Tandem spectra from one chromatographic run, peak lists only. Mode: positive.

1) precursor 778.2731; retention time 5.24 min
picco 683.5035: 12
picco 659.8589: 13
picco 369.1354: 21
picco 367.1186: 16
picco 337.1100: 42
picco 277.7230: 13
picco 277.0873: 20
picco 263.0924: 18
picco 248.7708: 10
picco 245.0817: 14
picco 235.0982: 16
picco 223.0422: 24
picco 219.0663: 12
picco 209.0810: 16
picco 191.0711: 32
picco 188.9459: 11
picco 187.0761: 12
picco 181.0872: 10
picco 181.0502: 64
picco 177.0556: 18
picco 175.0748: 12
picco 167.0712: 44
picco 151.0398: 20
picco 149.0599: 13
picco 137.0605: 100
picco 127.1115: 8
picco 101.9494: 6
picco 89.9922: 5

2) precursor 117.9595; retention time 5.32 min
picco 95.0487: 4
picco 76.9326: 4
picco 59.0727: 68
picco 58.0648: 100

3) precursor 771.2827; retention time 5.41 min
picco 771.2808: 82
picco 630.6655: 6
picco 591.2043: 6
picco 575.2128: 6
picco 574.2020: 21
picco 573.1929: 15
picco 545.1964: 10
picco 413.1573: 100
picco 412.1488: 8
picco 395.1342: 14
picco 394.1369: 6
picco 215.0684: 8
picco 202.0605: 9
picco 193.0486: 10
picco 189.0518: 24
picco 185.0422: 9
picco 177.0539: 8
picco 137.1266: 4
picco 109.0946: 3

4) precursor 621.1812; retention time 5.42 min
picco 433.1149: 32
picco 415.1054: 53
picco 397.0945: 51
picco 379.0829: 18
picco 367.0828: 27
picco 351.0867: 9
picco 343.0843: 7
picco 337.0722: 36
picco 313.0725: 100
picco 295.0620: 16
picco 283.0615: 27
picco 271.0612: 19
picco 207.0665: 16
picco 175.0385: 9
picco 167.0699: 7
picco 96.8944: 5
picco 78.1104: 4

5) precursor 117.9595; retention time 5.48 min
picco 59.0726: 67
picco 58.0648: 100

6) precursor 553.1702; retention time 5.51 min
picco 275.0711: 31
picco 274.0685: 49
picco 273.0657: 100
picco 272.0635: 65
picco 271.0601: 46
picco 232.8332: 2
picco 206.1288: 2
picco 167.0704: 3
picco 137.0594: 3

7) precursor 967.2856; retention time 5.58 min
picco 922.1060: 3
picco 833.7225: 3
picco 676.1608: 4
picco 600.4604: 4
picco 598.3824: 3
picco 379.0767: 4
picco 348.2534: 3
picco 337.1067: 11
picco 327.0878: 4
picco 325.1060: 13
picco 313.0704: 100
picco 308.9836: 3
picco 305.0796: 5
picco 299.0557: 4
picco 295.0591: 6
picco 283.0618: 7
picco 215.0697: 7
picco 213.0541: 4
picco 201.0538: 27
picco 189.0541: 3
picco 177.0543: 44
picco 175.0385: 13
picco 173.0595: 3
picco 163.0749: 22
picco 162.0662: 3
picco 161.0599: 5
picco 151.0753: 3
picco 149.0596: 5
picco 147.0437: 8
picco 145.0286: 5
picco 137.0589: 9
picco 133.0276: 8
picco 131.0485: 9
picco 120.0035: 3
picco 119.0489: 2

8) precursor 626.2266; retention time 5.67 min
picco 291.1229: 100
picco 249.1122: 20
picco 231.1020: 18
picco 219.1017: 29
picco 203.1066: 3
picco 189.0910: 5
picco 187.0752: 2
picco 167.0703: 2
picco 159.0804: 2

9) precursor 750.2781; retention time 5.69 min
picco 351.9033: 6
picco 223.0424: 14
picco 209.0806: 40
picco 192.0736: 6
picco 191.0699: 32
picco 182.0534: 7
picco 181.0861: 17
picco 181.0490: 23
picco 178.0593: 7
picco 177.0545: 28
picco 167.0700: 100
picco 161.0592: 6
picco 153.0904: 9
picco 149.0594: 23
picco 147.0439: 13
picco 125.0590: 5
picco 121.0648: 8
picco 106.0413: 5

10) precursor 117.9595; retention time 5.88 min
picco 94.9430: 2
picco 76.9326: 4
picco 59.0726: 68
picco 58.0648: 100

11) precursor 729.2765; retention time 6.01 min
picco 655.7719: 3
picco 315.0782: 6
picco 314.0779: 8
picco 313.0749: 18
picco 271.0634: 6
picco 261.7098: 3
picco 249.0777: 7
picco 207.0676: 11
picco 206.0559: 9
picco 205.0526: 9
picco 191.0728: 21
picco 187.0769: 4
picco 181.0513: 5
picco 177.0567: 4
picco 175.0776: 4
picco 175.0403: 5
picco 173.9707: 3
picco 167.0724: 4
picco 163.0775: 100
picco 161.0616: 3
picco 151.0773: 10
picco 151.0408: 29
picco 149.0610: 4
picco 147.0448: 5
picco 137.0615: 72
picco 131.0508: 63
picco 113.0604: 3
picco 103.0555: 19

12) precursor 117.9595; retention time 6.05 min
picco 76.9326: 4
picco 59.0727: 67
picco 58.0648: 100

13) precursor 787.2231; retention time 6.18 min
picco 415.1010: 2
picco 379.0811: 3
picco 337.1082: 4
picco 337.0676: 3
picco 333.0766: 2
picco 325.1065: 20
picco 313.0704: 100
picco 307.0964: 2
picco 305.0797: 2
picco 295.0604: 6
picco 293.0789: 2
picco 292.0730: 5
picco 283.0598: 8
picco 271.0602: 5
picco 265.0855: 3
picco 261.0545: 4
picco 233.0601: 5
picco 207.0650: 2
picco 201.0539: 19
picco 177.0543: 18
picco 175.0386: 26
picco 165.0542: 12
picco 162.0679: 2
picco 161.0592: 5
picco 150.0666: 5
picco 149.0716: 2
picco 149.0591: 10
picco 147.0433: 9
picco 137.0589: 7
picco 133.0279: 31
picco 119.0485: 5

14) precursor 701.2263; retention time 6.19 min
picco 367.1221: 7
picco 341.1420: 7
picco 339.1267: 7
picco 335.0981: 18
picco 326.1193: 6
picco 321.1186: 14
picco 309.1189: 12
picco 307.1033: 17
picco 307.0674: 5
picco 303.0705: 10
picco 293.1197: 7
picco 289.0889: 7
picco 281.1235: 15
picco 277.0902: 7
picco 272.0676: 10
picco 271.0668: 10
picco 251.1088: 6
picco 201.0585: 13
picco 199.0785: 8
picco 197.0841: 18
picco 192.0802: 7
picco 191.0739: 20
picco 189.0567: 6
picco 187.0791: 23
picco 177.0580: 33
picco 175.0786: 19
picco 167.0733: 100
picco 165.0575: 14
picco 161.0632: 12
picco 153.0574: 16
picco 137.0622: 12
picco 133.0668: 6
picco 133.0303: 7
picco 121.0661: 5
picco 111.0454: 5
picco 107.0508: 9

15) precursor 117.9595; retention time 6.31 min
picco 76.9326: 4
picco 59.0727: 70
picco 58.0649: 100

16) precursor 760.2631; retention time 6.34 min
picco 547.1959: 13
picco 387.1446: 6
picco 369.1329: 12
picco 355.1183: 8
picco 341.1388: 5
picco 337.1073: 49
picco 329.1385: 3
picco 321.1125: 3
picco 319.0970: 9
picco 309.1121: 6
picco 293.0817: 3
picco 291.1048: 4
picco 265.0856: 4
picco 237.0925: 3
picco 233.0801: 4
picco 223.0422: 18
picco 209.0807: 36
picco 205.0859: 4
picco 203.0702: 4
picco 193.0858: 3
picco 191.0700: 100
picco 191.0499: 4
picco 184.0732: 4
picco 181.0858: 16
picco 181.0493: 17
picco 177.0544: 11
picco 175.0752: 5
picco 167.0701: 11
picco 163.0750: 12
picco 161.0597: 3
picco 151.0386: 49
picco 149.0594: 13
picco 137.0594: 24
picco 131.0488: 13
picco 121.0651: 4
picco 103.0538: 4

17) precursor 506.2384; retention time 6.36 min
picco 484.8537: 3
picco 383.1487: 100
picco 371.1499: 3
picco 368.1247: 21
picco 356.1245: 3
picco 353.1008: 4
picco 352.1315: 4
picco 351.1220: 17
picco 339.1219: 15
picco 337.1074: 4
picco 336.0992: 7
picco 330.1091: 20
picco 323.1276: 12
picco 321.1134: 3
picco 319.0961: 13
picco 315.0847: 3
picco 311.1284: 9
picco 308.1069: 5
picco 307.0964: 8
picco 291.1017: 16
picco 279.1012: 13
picco 264.0777: 4
picco 263.1067: 12
picco 263.0746: 3
picco 261.0911: 3
picco 248.0827: 3
picco 247.0971: 7
picco 229.0861: 15
picco 217.0854: 20
picco 215.0697: 3
picco 205.0856: 6
picco 201.0902: 4
picco 167.0697: 26
picco 166.8288: 3
picco 137.0585: 3
picco 107.0487: 5

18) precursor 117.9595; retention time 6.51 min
picco 76.9327: 4
picco 59.0727: 65
picco 58.0649: 100

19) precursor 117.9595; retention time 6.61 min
picco 94.9432: 2
picco 76.9326: 4
picco 59.0727: 67
picco 58.0649: 100

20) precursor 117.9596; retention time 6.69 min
picco 94.9436: 2
picco 76.9330: 4
picco 59.0730: 67
picco 58.0652: 100

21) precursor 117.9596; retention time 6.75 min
picco 76.9326: 3
picco 59.0727: 68
picco 58.0649: 100

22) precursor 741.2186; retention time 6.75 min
picco 619.2228: 4
picco 589.2040: 3
picco 410.1400: 100
picco 410.0755: 5
picco 395.1169: 11
picco 313.7373: 3
picco 296.1299: 2
picco 233.0810: 2
picco 232.0746: 63
picco 217.0504: 3
picco 207.0674: 3
picco 191.0731: 22
picco 182.0648: 2
picco 181.0513: 4
picco 177.0564: 4
picco 168.8029: 3
picco 167.0737: 3
picco 163.0774: 4
picco 157.9389: 2
picco 151.0413: 12
picco 151.0287: 3
picco 137.0613: 6

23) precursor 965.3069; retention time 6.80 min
picco 313.0703: 69
picco 295.0606: 2
picco 271.0598: 6
picco 193.0857: 5
picco 181.0858: 3
picco 177.0545: 49
picco 167.0701: 100
picco 145.0282: 7

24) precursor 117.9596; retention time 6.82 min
picco 94.9432: 2
picco 76.9327: 4
picco 59.0727: 65
picco 58.0649: 100

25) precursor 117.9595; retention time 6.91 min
picco 76.9327: 4
picco 59.0727: 67
picco 58.0649: 100

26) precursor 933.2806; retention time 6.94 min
picco 415.1024: 3
picco 337.1065: 31
picco 325.1064: 36
picco 322.0808: 2
picco 319.0960: 4
picco 313.0704: 100
picco 307.0963: 26
picco 305.0805: 26
picco 297.1122: 3
picco 295.0596: 4
picco 293.0810: 15
picco 290.0576: 3
picco 283.0610: 3
picco 277.0858: 5
picco 265.0854: 5
picco 233.0591: 2
picco 201.0538: 16
picco 161.0596: 2
picco 137.0591: 10

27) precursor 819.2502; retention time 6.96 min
picco 313.0708: 46
picco 295.0602: 2
picco 271.0601: 7
picco 193.0858: 3
picco 181.0856: 2
picco 177.0547: 44
picco 167.0703: 100
picco 145.0284: 8
picco 117.0335: 2

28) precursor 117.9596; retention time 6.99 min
picco 94.9438: 2
picco 76.9331: 4
picco 59.0731: 67
picco 58.0652: 100

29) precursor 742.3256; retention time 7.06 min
picco 680.0989: 6
picco 522.1505: 100
picco 481.2402: 6
picco 360.0952: 48
picco 327.1130: 9
picco 315.0619: 18
picco 296.0968: 8

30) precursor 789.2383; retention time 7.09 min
picco 705.9198: 3
picco 553.7079: 3
picco 375.6519: 3
picco 338.1062: 3
picco 326.1104: 4
picco 315.0792: 3
picco 314.0742: 9
picco 313.0711: 80
picco 307.0940: 6
picco 306.0872: 4
picco 283.0640: 3
picco 271.0605: 6
picco 265.0863: 3
picco 237.0180: 2
picco 185.1394: 2
picco 177.0546: 100
picco 145.0281: 20
picco 137.0594: 81
picco 122.0352: 2
picco 117.0333: 2

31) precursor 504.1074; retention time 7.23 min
picco 343.0269: 3
picco 292.0403: 8
picco 280.0037: 4
picco 253.9879: 5
picco 249.1127: 5
picco 236.9851: 33
picco 232.1104: 3
picco 223.9772: 3
picco 221.1177: 11
picco 219.1021: 4
picco 208.9899: 7
picco 206.0941: 11
picco 194.9740: 4
picco 192.9950: 10
picco 191.0704: 3
picco 190.0990: 3
picco 182.0936: 3
picco 181.0862: 100
picco 169.0860: 3
picco 100.1119: 5

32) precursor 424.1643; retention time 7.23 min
picco 247.1332: 3
picco 183.0914: 17
picco 182.0895: 25
picco 181.0860: 100
picco 148.0518: 2
picco 138.0631: 2
picco 137.0595: 8

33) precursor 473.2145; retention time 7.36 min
picco 473.2155: 64
picco 458.1918: 14
picco 446.9295: 2
picco 443.1670: 5
picco 335.2731: 2
picco 298.6812: 3
picco 204.0755: 8
picco 190.0604: 8
picco 189.0521: 100
picco 111.1289: 2

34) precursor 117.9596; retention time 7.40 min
picco 76.9328: 4
picco 59.0728: 65
picco 58.0650: 100

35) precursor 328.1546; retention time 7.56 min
picco 177.0564: 98
picco 149.0608: 5
picco 145.0298: 100
picco 145.0096: 3
picco 137.0601: 4
picco 136.0528: 6
picco 135.0815: 74
picco 117.0345: 17
picco 108.0568: 3
picco 105.0708: 14
picco 79.0547: 4
picco 66.9150: 3

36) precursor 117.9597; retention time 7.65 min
picco 76.9326: 4
picco 59.0727: 67
picco 58.0648: 100

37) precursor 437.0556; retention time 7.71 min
picco 386.0443: 5
picco 364.4495: 3
picco 340.0381: 20
picco 338.0226: 4
picco 312.0445: 5
picco 312.0078: 50
picco 310.0238: 3
picco 302.0226: 3
picco 284.0131: 55
picco 283.0055: 12
picco 278.9930: 5
picco 277.9841: 3
picco 273.9937: 4
picco 260.9843: 100
picco 256.0191: 5
picco 250.9986: 4
picco 249.9929: 5
picco 245.9978: 4
picco 232.9898: 6
picco 231.9813: 3
picco 217.9895: 8
picco 212.9847: 7
picco 207.9814: 9
picco 204.9942: 3
picco 194.9734: 38
picco 194.1138: 4
picco 176.9642: 4
picco 124.1251: 3
picco 108.0154: 2

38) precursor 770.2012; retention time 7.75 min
picco 719.1552: 8
picco 704.1326: 10
picco 585.1185: 9
picco 554.1024: 8
picco 549.1159: 9
picco 534.0948: 12
picco 531.1091: 16
picco 516.0854: 58
picco 430.0711: 7
picco 418.0699: 16
picco 416.0559: 10
picco 414.0733: 6
picco 413.0683: 8
picco 412.0599: 20
picco 398.0455: 6
picco 397.0369: 10
picco 396.0654: 13
picco 395.0580: 17
picco 383.0572: 10
picco 382.0495: 39
picco 381.0418: 17
picco 380.0344: 9
picco 379.0252: 8
picco 367.0248: 9
picco 366.0547: 11
picco 365.0467: 11
picco 364.0383: 10
picco 363.0305: 10
picco 352.0382: 9
picco 351.0305: 28
picco 350.0231: 8
picco 313.0157: 45
picco 309.1127: 11
picco 245.9970: 12
picco 208.9893: 8
picco 135.0436: 100

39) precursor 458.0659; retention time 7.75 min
picco 280.0032: 7
picco 275.0002: 6
picco 261.9921: 3
picco 254.9952: 2
picco 247.0051: 3
picco 245.9975: 2
picco 237.9924: 2
picco 236.9844: 64
picco 236.0133: 2
picco 233.9973: 2
picco 231.0104: 6
picco 223.9766: 9
picco 220.9895: 3
picco 212.9844: 2
picco 209.9972: 3
picco 208.9894: 21
picco 194.9735: 13
picco 192.9943: 40
picco 160.0515: 14
picco 135.0437: 100
picco 117.0695: 3

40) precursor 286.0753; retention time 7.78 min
picco 248.0365: 7
picco 234.0210: 4
picco 216.0092: 5
picco 202.0170: 3
picco 197.0119: 42
picco 179.0016: 100
picco 160.9909: 35
picco 145.0168: 6
picco 127.0063: 21
picco 124.0239: 3
picco 119.0847: 3
picco 116.9711: 3
picco 115.9641: 4
picco 109.1007: 4
picco 107.0856: 3
picco 95.0847: 4

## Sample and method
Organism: Piper nigrum
Study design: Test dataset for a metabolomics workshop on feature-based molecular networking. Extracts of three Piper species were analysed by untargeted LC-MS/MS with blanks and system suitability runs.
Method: Orbitrap ID-X, LC-MS/MS
Data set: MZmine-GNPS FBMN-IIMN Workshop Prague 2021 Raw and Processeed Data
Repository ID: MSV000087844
